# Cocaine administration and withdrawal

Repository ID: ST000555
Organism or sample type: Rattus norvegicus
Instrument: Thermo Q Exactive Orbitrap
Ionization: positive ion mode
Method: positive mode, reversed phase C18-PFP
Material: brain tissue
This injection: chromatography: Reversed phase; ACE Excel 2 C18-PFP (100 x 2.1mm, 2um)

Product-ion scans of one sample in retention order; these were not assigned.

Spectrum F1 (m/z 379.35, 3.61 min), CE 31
362.22(73%)
370.65(100%)

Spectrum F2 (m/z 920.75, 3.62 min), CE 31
500.24(10%)
785.69(22%)
823.40(53%)
827.11(4%)
829.52(5%)
846.99(4%)
852.56(8%)
853.26(100%)
881.76(7%)
890.38(3%)
891.04(24%)
904.52(3%)

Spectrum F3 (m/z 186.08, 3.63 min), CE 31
110.12(77%)
111.13(7%)
123.16(16%)
126.09(11%)
138.13(8%)
139.18(19%)
140.15(11%)
143.06(10%)
149.13(8%)
151.13(10%)
153.07(9%)
153.96(8%)
157.10(20%)
158.10(11%)
167.09(100%)
168.24(46%)
169.08(71%)
170.08(15%)

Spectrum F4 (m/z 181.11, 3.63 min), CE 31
133.15(62%)
134.12(100%)
135.10(22%)
148.99(34%)
162.01(4%)
163.04(8%)

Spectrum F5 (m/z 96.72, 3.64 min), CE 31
55.21(38%)
67.36(8%)
68.56(4%)
69.16(73%)
79.16(100%)

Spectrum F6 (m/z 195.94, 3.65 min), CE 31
163.88(100%)
177.15(6%)
178.10(5%)

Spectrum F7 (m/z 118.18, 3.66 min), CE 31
72.10(100%)

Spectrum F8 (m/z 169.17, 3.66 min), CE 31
123.20(4%)
136.96(10%)
141.18(12%)
150.10(79%)
151.11(100%)

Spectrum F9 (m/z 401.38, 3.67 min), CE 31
295.67(4%)
384.26(88%)
392.69(100%)

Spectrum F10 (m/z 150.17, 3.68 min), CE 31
107.18(68%)
120.95(25%)
122.09(21%)
123.15(100%)
130.09(17%)
131.08(89%)
132.07(92%)
133.09(35%)
150.12(19%)

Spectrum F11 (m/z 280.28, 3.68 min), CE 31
207.22(6%)
219.20(5%)
234.27(100%)
235.24(15%)
236.19(7%)

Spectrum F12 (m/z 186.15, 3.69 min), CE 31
110.11(53%)
111.19(7%)
123.13(15%)
126.10(7%)
139.12(11%)
140.12(9%)
141.12(30%)
142.12(22%)
143.04(11%)
149.14(8%)
151.01(14%)
154.10(7%)
157.13(14%)
158.13(7%)
167.09(70%)
168.27(36%)
169.05(100%)
170.06(13%)

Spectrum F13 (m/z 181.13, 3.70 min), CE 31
133.14(59%)
134.14(100%)
135.11(22%)
148.96(31%)
162.07(4%)
163.08(7%)

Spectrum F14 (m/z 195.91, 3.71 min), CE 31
163.91(100%)
177.08(7%)
178.05(7%)

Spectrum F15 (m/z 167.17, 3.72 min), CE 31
107.10(4%)
120.11(30%)
121.12(19%)
123.09(8%)
125.12(4%)
134.95(100%)
138.11(8%)
139.08(10%)
149.08(51%)
150.08(77%)
152.88(3%)

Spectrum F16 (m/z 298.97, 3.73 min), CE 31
150.06(100%)

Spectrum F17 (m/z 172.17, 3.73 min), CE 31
72.12(6%)
88.15(17%)
89.16(41%)
97.03(9%)
111.04(10%)
112.01(7%)
125.30(15%)
126.14(20%)
130.08(69%)
135.16(10%)
139.15(14%)
140.13(14%)
143.11(11%)
144.17(8%)
151.19(7%)
153.04(100%)
154.04(37%)
155.12(42%)

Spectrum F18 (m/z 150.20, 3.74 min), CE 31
122.19(10%)
123.18(6%)
130.05(16%)
131.09(89%)
132.12(100%)
133.15(13%)
150.16(17%)

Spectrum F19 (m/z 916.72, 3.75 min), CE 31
562.24(10%)
579.19(17%)
642.15(15%)
689.32(18%)
690.13(29%)
698.96(12%)
707.23(53%)
708.34(15%)
743.67(44%)
800.17(100%)
801.13(9%)
834.93(14%)
835.71(12%)
842.68(21%)
843.39(22%)
848.84(67%)
849.80(31%)
885.11(22%)

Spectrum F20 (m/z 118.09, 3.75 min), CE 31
72.07(100%)

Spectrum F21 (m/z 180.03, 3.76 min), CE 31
119.07(3%)
121.18(5%)
132.11(4%)
133.10(14%)
134.19(9%)
161.09(22%)
162.58(22%)
163.20(100%)

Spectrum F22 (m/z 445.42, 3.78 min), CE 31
229.60(4%)
251.61(8%)
273.60(6%)
295.51(5%)
317.56(3%)
392.82(3%)
414.88(4%)
428.28(100%)
436.65(45%)

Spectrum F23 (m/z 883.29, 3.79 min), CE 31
580.62(6%)
611.33(3%)
627.21(3%)
633.38(10%)
668.83(7%)
677.66(100%)
678.60(24%)
727.13(7%)
732.38(14%)
789.09(4%)
804.18(4%)
828.17(3%)
832.33(4%)
834.00(19%)
853.39(3%)
872.88(3%)

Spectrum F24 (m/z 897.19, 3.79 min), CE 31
532.00(16%)
627.43(15%)
630.94(15%)
633.56(15%)
710.21(27%)
732.69(21%)
759.13(26%)
777.10(14%)
777.87(24%)
791.20(31%)
794.40(46%)
795.15(59%)
815.68(17%)
830.40(14%)
834.96(100%)
845.29(14%)
845.93(88%)
846.67(32%)

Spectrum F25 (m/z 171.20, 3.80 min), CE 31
72.13(11%)
89.08(100%)

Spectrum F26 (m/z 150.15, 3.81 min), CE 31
104.14(5%)
107.09(8%)
121.03(23%)
122.09(26%)
123.20(95%)
130.07(15%)
131.08(89%)
132.10(100%)
133.13(29%)
150.10(25%)

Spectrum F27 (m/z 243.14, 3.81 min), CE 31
172.12(100%)
173.12(11%)
198.05(66%)
199.15(12%)
200.08(80%)
201.09(10%)
216.07(16%)
225.29(5%)
226.04(28%)
227.04(3%)
243.06(15%)

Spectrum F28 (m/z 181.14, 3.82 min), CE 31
132.34(4%)
133.16(63%)
134.12(100%)
135.10(23%)
148.95(17%)
162.04(5%)
163.07(6%)

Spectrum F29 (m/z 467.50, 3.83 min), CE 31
221.12(4%)
229.59(7%)
251.51(8%)
273.50(10%)
295.49(8%)
317.64(7%)
414.84(6%)
436.87(5%)
450.30(100%)
458.68(48%)

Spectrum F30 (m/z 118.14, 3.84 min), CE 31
72.09(100%)

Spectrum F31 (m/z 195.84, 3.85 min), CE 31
133.13(3%)
135.23(3%)
151.03(4%)
154.15(3%)
163.32(19%)
163.99(100%)
167.11(3%)
177.10(15%)
178.10(10%)
179.04(5%)

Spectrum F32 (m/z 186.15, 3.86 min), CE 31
110.06(92%)
111.06(7%)
123.14(12%)
126.20(10%)
139.09(16%)
140.19(25%)
141.03(13%)
143.05(11%)
149.22(9%)
153.10(9%)
154.16(10%)
157.00(23%)
158.11(9%)
159.08(8%)
167.08(100%)
168.16(32%)
169.03(67%)
170.12(10%)

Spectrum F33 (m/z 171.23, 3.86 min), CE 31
72.08(12%)
89.08(100%)
125.17(5%)
152.14(8%)
153.09(9%)

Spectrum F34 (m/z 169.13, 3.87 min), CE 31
123.17(6%)
137.02(18%)
141.12(13%)
150.14(90%)
151.13(100%)

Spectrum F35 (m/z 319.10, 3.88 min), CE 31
150.14(9%)
167.19(30%)
168.26(8%)
246.24(6%)
271.03(7%)
272.12(72%)
273.16(29%)
275.17(9%)
276.18(6%)
277.07(19%)
286.09(13%)
286.95(7%)
288.02(11%)
291.24(11%)
300.10(100%)
301.10(27%)
302.17(20%)
303.29(7%)

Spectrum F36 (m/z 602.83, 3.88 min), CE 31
300.16(7%)
301.22(59%)
302.14(100%)
303.07(37%)
304.12(13%)
433.38(10%)
434.17(9%)
435.23(13%)
490.28(14%)
571.31(12%)
572.29(12%)
574.15(7%)
580.54(15%)
583.33(10%)
584.38(25%)
585.13(8%)
588.17(9%)
602.60(9%)

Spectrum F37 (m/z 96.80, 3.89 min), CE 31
55.12(49%)
67.22(18%)
68.27(11%)
69.08(92%)
79.09(100%)
97.12(4%)

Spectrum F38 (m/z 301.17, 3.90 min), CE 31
132.33(3%)
133.19(69%)
134.12(100%)
271.21(13%)

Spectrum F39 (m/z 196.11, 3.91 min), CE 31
149.10(4%)
150.11(100%)
163.99(12%)

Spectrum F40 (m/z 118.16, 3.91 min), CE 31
72.12(100%)

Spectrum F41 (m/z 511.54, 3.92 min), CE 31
177.10(3%)
199.19(3%)
221.14(8%)
229.62(11%)
243.09(4%)
251.61(15%)
265.11(4%)
273.53(18%)
295.43(10%)
317.41(7%)
339.58(3%)
361.45(4%)
450.18(5%)
458.87(12%)
480.91(9%)
494.28(100%)
502.69(13%)

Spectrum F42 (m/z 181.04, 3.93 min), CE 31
133.09(61%)
134.12(100%)
135.12(19%)
148.99(16%)
162.02(4%)
163.07(7%)

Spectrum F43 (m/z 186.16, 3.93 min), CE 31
74.16(8%)
110.08(79%)
111.12(6%)
123.12(12%)
126.15(12%)
139.11(15%)
140.14(40%)
141.15(11%)
143.10(7%)
149.13(10%)
151.19(8%)
153.00(14%)
157.04(23%)
158.12(6%)
167.07(100%)
168.27(42%)
169.07(76%)
170.09(10%)

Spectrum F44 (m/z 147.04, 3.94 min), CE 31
85.08(16%)
86.10(38%)
87.14(6%)
88.19(3%)
100.07(21%)
101.12(24%)
102.09(4%)
105.22(3%)
115.02(10%)
118.13(14%)
118.99(6%)
127.17(4%)
128.11(56%)
129.03(100%)
130.07(9%)

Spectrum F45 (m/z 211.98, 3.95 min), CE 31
149.14(58%)
150.07(11%)
151.14(12%)
165.08(15%)
166.12(25%)
167.06(8%)
169.14(15%)
170.15(6%)
175.26(14%)
177.13(27%)
179.01(26%)
180.15(11%)
181.16(7%)
183.09(28%)
184.10(7%)
193.19(100%)
194.06(63%)
195.05(40%)

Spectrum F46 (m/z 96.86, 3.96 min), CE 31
55.23(39%)
67.12(8%)
69.15(86%)
79.12(100%)

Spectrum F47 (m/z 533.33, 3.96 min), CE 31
177.09(5%)
199.06(3%)
207.50(7%)
221.04(7%)
229.62(14%)
243.04(5%)
251.53(18%)
265.04(5%)
273.65(17%)
295.51(15%)
317.34(6%)
339.53(4%)
353.17(3%)
472.24(3%)
480.82(15%)
494.19(3%)
502.81(13%)
516.28(100%)

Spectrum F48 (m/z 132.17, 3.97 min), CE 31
86.11(100%)

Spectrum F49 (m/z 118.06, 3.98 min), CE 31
72.11(100%)

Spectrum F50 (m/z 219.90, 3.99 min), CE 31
126.14(25%)
173.11(6%)
174.19(4%)
177.16(5%)
187.05(5%)
188.15(5%)
191.06(5%)
192.15(5%)
201.14(26%)
202.16(100%)
203.05(63%)
204.14(4%)

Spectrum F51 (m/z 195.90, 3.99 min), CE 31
150.10(9%)
151.13(3%)
163.24(26%)
164.00(100%)
177.14(10%)
178.11(8%)

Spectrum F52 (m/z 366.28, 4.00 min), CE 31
264.24(8%)
292.24(5%)
293.32(8%)
305.27(5%)
320.31(100%)
321.29(20%)
322.29(8%)

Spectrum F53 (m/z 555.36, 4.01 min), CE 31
177.03(7%)
207.63(6%)
221.14(16%)
229.67(16%)
251.67(27%)
265.19(8%)
273.65(20%)
295.65(17%)
309.08(5%)
317.50(11%)
339.59(6%)
449.55(6%)
493.58(6%)
494.27(5%)
502.86(22%)
524.86(19%)
537.57(10%)
538.35(100%)

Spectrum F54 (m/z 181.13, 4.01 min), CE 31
133.15(64%)
134.14(100%)
135.12(24%)
148.98(27%)
162.00(5%)
163.10(14%)

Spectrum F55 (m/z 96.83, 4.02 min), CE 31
55.20(58%)
55.96(4%)
67.15(12%)
69.11(100%)
79.16(96%)
97.15(12%)

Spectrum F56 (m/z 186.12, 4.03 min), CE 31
88.08(99%)
110.07(77%)
111.09(11%)
123.08(9%)
126.06(9%)
139.11(14%)
140.15(31%)
141.10(10%)
143.06(6%)
149.15(9%)
151.08(9%)
153.09(18%)
154.08(10%)
157.23(26%)
167.05(100%)
168.10(30%)
168.97(68%)
170.11(6%)

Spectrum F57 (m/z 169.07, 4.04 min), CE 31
123.23(5%)
136.96(18%)
141.15(13%)
150.14(100%)
151.10(77%)

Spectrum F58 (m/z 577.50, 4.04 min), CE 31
177.07(6%)
207.68(6%)
221.12(18%)
229.57(17%)
243.09(12%)
251.50(20%)
265.03(10%)
273.52(18%)
295.66(16%)
309.10(6%)
317.56(14%)
339.37(8%)
516.35(6%)
524.71(15%)
525.35(7%)
546.92(28%)
559.51(7%)
560.35(100%)

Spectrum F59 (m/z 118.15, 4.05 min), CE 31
72.10(100%)
91.06(3%)

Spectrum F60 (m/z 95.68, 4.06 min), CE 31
63.04(24%)
67.06(100%)
68.22(69%)
69.31(6%)
77.15(8%)
81.11(11%)
82.78(5%)

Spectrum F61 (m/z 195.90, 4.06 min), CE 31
134.11(3%)
150.09(3%)
163.27(20%)
163.99(100%)
177.07(8%)
178.08(6%)

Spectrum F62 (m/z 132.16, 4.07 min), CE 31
86.26(100%)

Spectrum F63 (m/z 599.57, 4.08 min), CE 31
177.17(7%)
207.51(6%)
221.11(15%)
229.59(13%)
243.21(6%)
251.58(14%)
265.06(7%)
273.52(19%)
295.38(13%)
317.73(8%)
339.32(6%)
449.67(5%)
471.90(5%)
493.62(5%)
537.55(7%)
546.92(20%)
568.94(21%)
582.31(100%)

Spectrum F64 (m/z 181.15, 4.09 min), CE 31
132.30(4%)
133.17(62%)
134.15(100%)
135.12(25%)
148.96(27%)
162.07(4%)
163.11(7%)

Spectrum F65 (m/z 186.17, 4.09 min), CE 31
110.09(84%)
111.15(9%)
123.15(13%)
126.20(8%)
139.15(11%)
140.18(10%)
141.03(8%)
143.14(8%)
149.09(9%)
151.15(10%)
153.17(8%)
153.99(8%)
157.05(16%)
158.09(7%)
167.06(100%)
168.25(38%)
169.07(53%)
169.98(9%)

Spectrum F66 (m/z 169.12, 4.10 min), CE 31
123.21(7%)
136.98(28%)
141.14(17%)
150.09(99%)
151.08(100%)
152.07(3%)

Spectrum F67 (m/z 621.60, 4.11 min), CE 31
207.52(10%)
221.15(26%)
229.57(11%)
242.99(9%)
251.55(21%)
265.16(11%)
273.39(22%)
295.45(18%)
309.02(9%)
317.56(12%)
353.01(7%)
449.73(7%)
471.54(10%)
559.46(7%)
568.90(29%)
590.94(29%)
603.58(16%)
604.36(100%)

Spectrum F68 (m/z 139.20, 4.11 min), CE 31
69.08(100%)
83.07(13%)
95.20(7%)
97.15(5%)
107.10(4%)
121.09(39%)
139.16(6%)

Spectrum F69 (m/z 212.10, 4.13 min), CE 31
151.09(3%)
160.18(4%)
193.14(10%)
195.12(100%)

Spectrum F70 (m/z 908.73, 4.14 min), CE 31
538.04(21%)
579.09(5%)
624.35(3%)
637.04(18%)
693.53(7%)
707.30(14%)
708.33(5%)
723.28(4%)
738.42(19%)
739.03(7%)
794.94(20%)
795.55(5%)
834.73(36%)
840.68(100%)

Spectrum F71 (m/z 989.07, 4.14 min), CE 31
537.98(18%)
637.04(56%)
738.62(46%)
745.49(13%)
794.99(21%)
844.30(7%)
846.08(8%)
877.32(20%)
878.28(5%)
915.43(47%)
919.89(4%)
921.27(100%)
922.15(7%)
943.03(8%)
945.14(4%)
976.53(5%)
977.27(5%)
978.58(4%)

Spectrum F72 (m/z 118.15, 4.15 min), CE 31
72.11(100%)

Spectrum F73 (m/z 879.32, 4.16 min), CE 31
670.37(32%)
796.19(29%)
808.65(32%)
809.78(46%)
816.80(34%)
823.51(47%)
826.68(38%)
827.50(50%)
830.57(76%)
834.93(34%)
843.49(33%)
851.89(28%)
853.56(65%)
855.59(100%)
860.28(85%)
861.33(46%)
863.68(30%)
866.71(30%)

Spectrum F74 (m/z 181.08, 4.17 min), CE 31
133.08(62%)
134.11(100%)
135.17(20%)
148.97(27%)
162.07(5%)
163.10(9%)
